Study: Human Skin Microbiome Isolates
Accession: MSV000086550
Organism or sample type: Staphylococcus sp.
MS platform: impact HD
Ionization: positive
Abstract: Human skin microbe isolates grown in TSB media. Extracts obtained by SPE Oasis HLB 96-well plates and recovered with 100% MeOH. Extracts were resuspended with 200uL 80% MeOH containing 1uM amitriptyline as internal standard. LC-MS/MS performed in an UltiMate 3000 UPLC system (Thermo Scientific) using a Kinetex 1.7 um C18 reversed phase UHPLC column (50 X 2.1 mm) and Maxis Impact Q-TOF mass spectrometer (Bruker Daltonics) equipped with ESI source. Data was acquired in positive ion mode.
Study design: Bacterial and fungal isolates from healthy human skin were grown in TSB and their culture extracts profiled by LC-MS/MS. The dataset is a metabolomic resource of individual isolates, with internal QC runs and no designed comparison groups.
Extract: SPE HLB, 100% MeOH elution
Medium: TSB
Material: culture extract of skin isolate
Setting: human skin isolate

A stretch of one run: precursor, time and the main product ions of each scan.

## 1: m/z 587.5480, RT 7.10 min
111.0508 1
123.0137 1
310.2981 2
455.9757 2
558.0124 10
559.0196 1
585.4565 1
587.5485 100

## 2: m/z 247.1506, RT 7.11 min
107.0304 11
120.0530 8
124.0593 100
125.0613 7
148.0619 24
154.0486 6
165.0904 12

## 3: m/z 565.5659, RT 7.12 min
281.2818 13
282.2662 100
283.2677 24
299.2935 18
300.2958 5
309.3139 15
310.2999 86
311.3018 26
327.3246 19
328.3299 4

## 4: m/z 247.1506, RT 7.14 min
83.0275 4
107.0295 11
120.0531 9
124.0592 100
125.0611 5
148.0618 19
165.0918 7

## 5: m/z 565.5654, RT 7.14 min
281.2820 18
282.2658 100
283.2693 23
299.2928 18
300.2946 5
309.3130 15
310.2993 92
311.3018 24
327.3267 21
328.3296 6

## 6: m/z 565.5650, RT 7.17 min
281.2809 14
282.2660 99
283.2691 20
299.2934 16
309.3141 14
310.2988 100
311.3022 21
327.3258 15
328.3300 5

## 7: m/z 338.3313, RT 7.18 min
81.0368 58
95.0546 100
97.0710 37
100.0462 51
137.1063 42
256.2445 74
336.1789 50
338.3286 64

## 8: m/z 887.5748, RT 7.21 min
299.2528 2
631.3328 3
645.3484 4
646.3669 2
659.3563 2
717.4783 2
887.5748 100

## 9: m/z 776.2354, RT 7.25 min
223.0454 34
225.0257 18
284.9961 30
299.0489 53
355.0602 100
356.0596 39
357.0592 21
359.0190 43
371.0915 28
429.0796 20

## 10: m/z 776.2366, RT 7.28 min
223.0462 30
225.0250 17
284.9968 21
299.0497 45
355.0603 100
356.0613 36
357.0579 24
359.0182 39
371.0933 34
429.0802 24

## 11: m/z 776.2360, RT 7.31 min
223.0448 33
225.0251 17
281.0379 24
284.9946 30
299.0486 55
355.0605 100
356.0623 27
357.0572 19
359.0191 39
371.0921 26

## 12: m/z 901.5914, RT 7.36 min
299.2505 1
313.2618 1
538.4877 2
617.3174 2
645.3494 7
646.3520 3
659.3664 4
660.3732 1
901.5906 100
